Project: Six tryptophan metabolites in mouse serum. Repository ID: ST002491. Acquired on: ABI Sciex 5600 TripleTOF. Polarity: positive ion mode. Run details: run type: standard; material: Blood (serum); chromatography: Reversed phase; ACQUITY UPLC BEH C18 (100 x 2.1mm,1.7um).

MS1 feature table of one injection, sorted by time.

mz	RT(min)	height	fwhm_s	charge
273.1678	1.86	5.2e1	75	-
184.9859	1.90	1.4e2	39	-
171.9931	1.90	1.3e2	18	-
371.3124	1.90	1.2e2	21	-
157.9644	1.90	9.5e1	83	-
363.0798	1.90	8.6e1	23	-
150.9303	1.90	6.0e1	28	-
230.8888	1.90	5.5e1	34	-
135.9459	1.90	5.3e1	23	-
341.0967	1.94	1.5e2	10	-
145.9537	1.94	1.5e2	13	-
167.9170	1.94	1.4e2	47	-
293.8520	1.94	7.6e1	10	-
237.9380	1.94	7.3e1	21	-
141.9359	1.94	6.1e1	65	-
206.9471	1.94	4.3e1	34	-
97.9682	1.99	4.7e2	67	-
160.9649	1.99	8.6e1	18	-
121.0636	1.99	7.2e1	10	-
207.1007	1.99	4.9e1	18	-
146.1171	1.99	3.8e1	36	-
140.9926	2.03	7.8e1	57	-
314.1479	2.03	4.7e1	47	-
257.2465	2.07	1.2e2	39	-
372.0986	2.07	1.2e2	23	-
205.0848	2.07	8.1e1	18	-
143.0803	2.07	6.2e1	31	-
126.9674	2.07	6.0e1	10	-
99.0443	2.07	3.9e1	18	-
237.1443	2.07	3.8e1	23	-
112.0746	2.07	3.0e1	13	-
445.1208	2.12	1.1e2	44	-
140.9600	2.12	5.4e1	28	-
146.9359	2.12	4.3e1	23	-
139.1127	2.12	4.0e1	31	-
213.9227	2.12	3.1e1	23	-
60.0807	2.12	3.0e1	36	-
241.8858	2.16	6.1e1	18	-
292.1033	2.16	5.6e1	60	-
172.9572	2.16	3.9e1	21	-
114.9535	2.16	2.4e1	26	-
336.1281	2.20	1.3e2	18	-
279.1590	2.20	9.4e1	13	-
273.8902	2.20	8.2e1	21	-
140.9635	2.20	7.6e1	26	-
183.0742	2.20	6.3e1	54	-
139.9857	2.20	4.6e1	18	-
56.0493	2.20	3.2e1	47	-
239.0897	2.25	9.1e1	21	-
281.9005	2.25	4.1e1	21	-
127.9735	2.25	3.0e1	13	-
446.1214	2.29	8.7e1	18	1
226.9548	2.29	6.9e1	16	-
223.9086	2.29	5.2e1	36	-
123.0436	2.29	4.9e1	44	-
331.8135	2.29	4.0e1	18	-
111.0441	2.29	2.4e1	23	-
68.9937	2.29	2.3e1	10	-
157.0852	2.33	5.3e1	28	-
253.1797	2.33	5.1e1	52	-
86.0592	2.33	2.6e1	23	-
209.9425	2.38	5.9e1	44	-
206.1027	2.38	4.7e1	28	-
234.9448	2.38	4.6e1	34	-
177.0902	2.38	2.7e1	23	-
332.0946	2.42	1.2e2	34	-
272.8791	2.42	6.5e1	23	-
161.0109	2.42	5.6e1	47	-
215.1267	2.42	4.7e1	49	-
171.0995	2.42	4.0e1	31	-
333.8128	2.42	3.5e1	21	-
90.9470	2.42	2.9e1	16	-
445.1162	2.46	1.0e2	21	-
193.9185	2.46	8.8e1	41	-
268.9084	2.46	8.4e1	10	-
134.0803	2.46	7.2e1	18	-
304.8890	2.46	5.7e1	18	-
148.0387	2.46	4.4e1	26	-
211.1077	2.46	2.5e1	21	-
371.1009	2.51	2.0e2	93	1
436.3435	2.51	1.8e2	16	-
355.1097	2.51	1.4e2	23	-
127.0364	2.51	9.5e1	10	-
359.2034	2.51	8.6e1	39	-
157.9669	2.51	8.2e1	39	-
123.0542	2.51	7.5e1	54	-
216.9218	2.51	6.7e1	21	-
229.1402	2.51	6.2e1	31	-
118.9391	2.51	5.5e1	36	-
235.1655	2.51	5.2e1	18	-
130.0516	2.51	5.2e1	44	-
164.9204	2.51	5.1e1	34	-
85.9407	2.51	4.0e1	52	-
143.0325	2.51	3.0e1	39	-
75.0260	2.55	7.4e2	10	-
189.9612	2.55	1.8e2	8	-
393.2917	2.55	1.1e2	67	-
216.1009	2.55	1.0e2	13	-
274.0946	2.55	9.6e1	31	-
281.0507	2.55	9.4e1	23	-
285.2799	2.55	7.7e1	65	-
151.0359	2.55	4.3e1	26	-
101.0033	2.55	4.1e1	16	-
297.0814	2.55	3.5e1	23	-
130.0850	2.55	3.3e1	31	-
234.0965	2.59	2.0e2	10	-
288.9217	2.59	1.3e2	16	-
184.9831	2.59	1.0e2	13	-
62.8656	2.59	8.1e1	16	-
219.1751	2.59	8.0e1	26	-
245.0799	2.59	6.8e1	47	-
78.9834	2.59	6.7e1	13	-
226.9520	2.59	6.5e1	36	-
102.0908	2.59	5.4e1	39	-
255.0592	2.64	3.9e2	13	-
178.1221	2.64	1.8e2	8	-
301.1411	2.64	1.2e2	23	-
363.0752	2.64	1.0e2	31	-
258.8838	2.64	7.5e1	31	-
187.0708	2.64	7.0e1	18	-
185.9237	2.64	6.4e1	21	-
160.0742	2.64	5.5e1	21	-
113.0589	2.64	4.3e1	26	-
135.9443	2.64	4.2e1	52	-
173.0781	2.68	7.4e2	10	-
55.0072	2.68	1.8e2	31	-
184.0579	2.68	9.2e1	18	-
217.1044	2.72	3.0e2	21	1
122.0959	2.72	1.3e2	18	-
313.1429	2.72	1.2e2	26	-
162.0552	2.72	9.1e1	18	-
180.0644	2.72	8.8e1	16	-
191.9376	2.76	7.3e1	31	-
83.9965	2.76	6.8e1	28	-
519.1368	2.76	6.3e1	65	-
271.2644	2.76	6.1e1	13	-
385.3137	2.76	5.9e1	21	-
327.0806	2.76	5.5e1	28	-
128.9683	2.76	5.3e1	26	-
109.9436	2.76	3.4e1	18	-
136.0751	2.81	7.2e2	8	-
237.9385	2.81	2.8e1	10	-
67.0213	2.81	2.7e1	16	-
245.8932	2.85	5.7e1	21	-
53.9393	2.85	4.9e1	18	-
160.9643	2.85	4.2e1	21	-
137.0592	2.85	3.7e1	18	-
123.9629	2.85	3.6e1	21	-
199.1683	2.85	3.0e1	28	-
171.9922	2.89	9.3e1	21	-
87.9242	2.89	8.2e1	18	-
253.9100	2.89	6.9e1	23	-
313.9035	2.89	5.3e1	26	-
269.0743	2.89	5.2e1	16	-
219.8941	2.89	5.0e1	21	-
99.0434	2.89	3.1e1	31	-
83.0600	2.89	2.9e1	10	-
213.1092	2.94	3.6e1	13	-
153.0565	2.94	3.0e1	31	-
179.0671	2.98	5.1e1	16	-
253.1798	2.98	4.6e1	10	-
88.0749	2.98	2.7e1	21	-
85.9412	2.98	2.7e1	16	-
196.9131	3.02	4.2e1	28	-
193.1211	3.02	3.6e1	23	-
149.9063	3.02	3.2e1	36	-
294.8622	3.07	1.2e2	10	-
126.9657	3.07	8.2e1	36	-
275.1616	3.07	6.3e1	44	-
257.2469	3.07	6.1e1	34	-
241.8836	3.07	5.7e1	21	-
108.9614	3.07	5.3e1	36	-
135.0818	3.07	2.5e1	16	-
257.1472	3.11	1.8e2	18	-
384.2535	3.11	1.2e2	28	-
201.0800	3.11	9.7e1	16	-
296.8620	3.11	7.9e1	26	-
98.9837	3.11	7.6e1	16	-
138.9713	3.11	6.8e1	67	-
303.8835	3.11	6.0e1	41	-
186.1134	3.11	5.8e1	28	-
387.8486	3.11	5.8e1	23	-
164.9212	3.11	4.9e1	26	-
158.1543	3.11	3.8e1	23	-
358.2009	3.15	1.6e2	111	-
221.1521	3.15	9.3e1	21	-
182.9833	3.15	9.0e1	31	-
186.9789	3.15	4.1e1	41	-
239.0898	3.20	1.5e2	54	-
145.9529	3.20	9.7e1	21	-
140.9916	3.20	9.6e1	16	-
131.9674	3.20	7.5e1	101	-
157.9642	3.20	5.6e1	18	-
115.9386	3.20	5.1e1	31	-
139.9891	3.20	3.9e1	28	-
301.0739	3.24	6.2e1	18	-
152.0688	3.24	3.5e1	23	-
219.1723	3.28	4.5e1	28	-
416.3705	3.28	4.3e1	31	-
171.0995	3.28	4.1e1	34	-
223.0626	3.28	3.6e1	18	-
240.1806	3.33	5.5e1	10	-
279.8654	3.33	3.2e1	23	-
139.1111	3.33	2.9e1	21	-
87.9436	3.33	2.9e1	13	-
145.1335	3.33	2.3e1	28	-
123.0546	3.37	5.0e1	23	-
145.0483	3.37	3.0e1	21	-
263.8985	3.41	3.8e1	28	-
201.0717	3.41	2.8e1	23	-
235.1697	3.46	5.6e1	49	-
327.0777	3.46	5.0e1	18	-
256.0791	3.46	4.5e1	26	-
151.1105	3.46	3.9e1	16	-
310.2086	3.46	2.5e1	21	-
150.9299	3.46	2.3e1	18	-
178.1222	3.50	8.5e1	26	-
307.8642	3.50	7.0e1	28	-
226.9530	3.50	6.4e1	34	-
314.1465	3.50	5.5e1	23	-
520.1409	3.50	5.3e1	31	-
146.9360	3.50	3.5e1	34	-
346.8888	3.50	3.4e1	23	-
108.0801	3.50	3.3e1	34	-
217.1045	3.54	8.0e2	10	1
122.0960	3.54	1.5e2	16	-
310.1121	3.54	1.2e2	52	-
445.1210	3.54	1.1e2	21	-
245.0778	3.54	1.1e2	47	-
195.1217	3.54	9.9e1	16	-
110.9600	3.54	9.6e1	21	-
271.2613	3.54	8.4e1	8	-
209.0811	3.54	8.0e1	49	-
241.8847	3.54	6.0e1	10	-
385.1182	3.54	5.7e1	16	-
108.9602	3.54	5.2e1	36	-
245.0995	3.54	4.3e1	31	-
356.2800	3.54	3.8e1	21	-
130.0851	3.54	3.8e1	26	-
120.9683	3.54	3.2e1	31	-
180.1001	3.54	3.2e1	16	-
157.0832	3.58	1.1e2	26	-
171.0624	3.58	9.2e1	18	-
385.3132	3.58	6.8e1	21	-
183.0743	3.58	6.3e1	26	-
285.2766	3.58	4.8e1	13	-
239.1628	3.58	4.6e1	47	-
349.0609	3.58	3.6e1	16	-
76.4853	3.58	2.2e1	21	-
255.0585	3.63	4.3e2	26	-
355.1098	3.63	6.5e1	47	-
274.0953	3.63	6.0e1	16	-
182.9854	3.63	5.1e1	18	-
191.9373	3.63	5.1e1	18	-
273.1667	3.63	5.0e1	16	-
100.0747	3.63	2.8e1	26	-
225.9158	3.67	4.4e1	28	-
180.0662	3.67	3.9e1	39	-
301.1406	3.71	8.1e1	57	-
141.0702	3.71	7.0e1	106	-
204.0994	3.71	3.7e1	21	-
224.0971	3.71	2.6e1	13	-
160.9626	3.76	4.9e1	62	-
139.9870	3.76	4.1e1	34	-
186.9808	3.76	3.7e1	39	-
170.0987	3.76	3.5e1	18	-
124.0854	3.80	8.1e1	21	-
256.0649	3.80	7.9e1	23	-
153.0540	3.80	7.1e1	13	-
197.0779	3.80	7.0e1	39	-
154.9663	3.80	6.9e1	176	-
262.8581	3.80	6.7e1	13	-
193.1211	3.80	6.5e1	54	-
126.0529	3.80	3.2e1	16	-
139.1145	3.80	2.9e1	28	-
160.0374	3.84	2.1e2	10	-
393.2971	3.84	1.9e2	21	-
310.1153	3.84	1.6e2	16	-
213.1095	3.84	1.3e2	21	-
215.1238	3.84	9.9e1	16	-
101.9637	3.84	9.1e1	18	-
126.9608	3.84	8.9e1	44	-
331.8135	3.84	8.2e1	23	-
132.0435	3.84	8.2e1	10	-
143.0803	3.84	7.6e1	10	-
313.8809	3.84	6.7e1	23	-
279.1570	3.84	6.2e1	34	-
253.1802	3.84	5.2e1	60	-
84.9945	3.84	4.2e1	28	-
77.9979	3.84	4.0e1	93	-
195.1008	3.89	1.0e2	23	-
370.1203	3.89	8.5e1	26	-
123.9644	3.89	5.8e1	47	-
536.1638	3.89	5.8e1	52	-
88.0753	3.89	5.0e1	52	-
233.0776	3.89	4.7e1	39	-
211.0934	3.89	4.5e1	41	-
245.8919	3.89	4.2e1	26	-
110.0595	3.89	2.1e1	47	-
348.8853	3.93	1.2e2	18	-
359.2034	3.93	9.5e1	10	-
177.0899	3.93	9.4e1	16	-
235.1694	3.93	6.9e1	44	-
174.9534	3.93	5.4e1	31	-
292.1032	3.93	5.3e1	49	-
182.9863	3.93	4.6e1	13	-
237.1464	3.93	4.5e1	65	-
128.1067	3.93	4.2e1	34	-
167.0743	3.93	3.6e1	18	-
315.1565	3.97	9.9e1	36	-
241.2523	3.97	6.2e1	26	-
336.1270	4.02	9.4e1	36	-
223.9085	4.02	4.5e1	31	-
336.8630	4.02	3.9e1	18	-
87.9237	4.02	3.5e1	16	-
55.0090	4.06	1.8e2	60	-
327.0803	4.06	6.8e1	44	-
89.5060	4.06	4.1e1	34	-
234.9423	4.06	4.1e1	18	-
355.0688	4.06	2.6e1	16	-
261.1301	4.10	5.7e2	21	-
284.2061	4.10	2.4e2	16	-
81.9368	4.10	6.8e1	78	-
234.0976	4.10	5.8e1	10	-
69.0104	4.10	5.5e1	67	-
216.0983	4.10	4.8e1	18	-
69.0444	4.10	3.8e1	23	-
393.2919	4.15	7.7e1	26	-
274.0925	4.15	5.0e1	16	-
229.1411	4.15	3.9e1	18	-
241.1136	4.15	3.7e1	21	-
136.1115	4.15	3.0e1	34	-
157.0828	4.19	5.6e2	13	-
245.0965	4.19	1.2e2	18	-
437.3453	4.19	5.7e1	18	-
153.0909	4.19	4.7e1	16	-
159.1121	4.19	3.6e1	28	-
90.5069	4.19	3.3e1	54	-
135.9446	4.19	2.5e1	21	-
146.0592	4.28	6.1e2	10	-
194.0756	4.28	6.0e2	8	-
159.9644	4.28	4.8e2	10	-
149.0753	4.28	4.5e2	8	-
217.0633	4.28	3.5e2	8	-
162.0551	4.28	2.9e2	8	-
181.0834	4.28	2.4e2	16	-
110.9599	4.28	1.5e2	10	-
187.0692	4.28	1.1e2	16	-
207.0617	4.28	1.1e2	13	-
73.9437	4.28	1.1e2	21	-
221.1531	4.28	1.0e2	13	-
137.9619	4.28	9.6e1	13	-
125.9862	4.28	7.7e1	23	-
171.1456	4.28	7.2e1	13	-
301.0763	4.28	7.1e1	28	-
182.9827	4.28	6.1e1	28	-
372.1020	4.28	5.3e1	49	-
140.9612	4.28	3.3e1	23	-
436.3437	4.32	1.8e2	26	-
225.1100	4.32	1.1e2	47	-
114.0901	4.36	2.9e2	13	-
294.8610	4.36	6.2e1	18	-
332.2806	4.36	6.1e1	67	-
610.1813	4.36	4.6e1	21	-
314.1456	4.36	4.0e1	23	-
279.8607	4.36	3.4e1	28	-
116.1068	4.36	2.6e1	41	-
136.0737	4.40	6.5e1	23	-
125.9640	4.40	4.4e1	31	-
215.0882	4.45	1.0e2	10	-
285.8789	4.45	9.3e1	28	-
288.9196	4.45	7.8e1	23	-
169.0841	4.45	5.9e1	26	-
225.0737	4.45	5.8e1	18	-
56.1559	4.45	5.7e1	16	-
125.0577	4.45	5.1e1	28	-
343.8381	4.45	4.8e1	13	-
135.0784	4.45	3.8e1	18	-
151.0741	4.45	3.2e1	21	-
386.1556	4.49	2.1e2	18	-
62.8662	4.49	1.8e2	10	-
205.0831	4.49	1.5e2	13	-
185.0806	4.49	1.1e2	13	-
183.0731	4.49	8.3e1	41	-
351.0971	4.49	8.2e1	34	-
387.5697	4.49	6.8e1	18	-
109.9433	4.49	5.9e1	36	-
186.9784	4.49	4.8e1	36	-
179.1057	4.49	4.7e1	31	-
251.1606	4.49	4.1e1	16	-
286.9219	4.53	1.7e2	16	-
303.8829	4.53	1.2e2	34	-
336.1303	4.53	1.1e2	34	-
278.0758	4.53	1.1e2	18	-
191.9365	4.53	1.0e2	23	-
80.0502	4.53	8.1e1	21	-
241.2515	4.53	7.8e1	16	-
108.9608	4.53	7.1e1	41	-
141.0905	4.53	6.3e1	31	-
138.9754	4.53	4.7e1	26	-
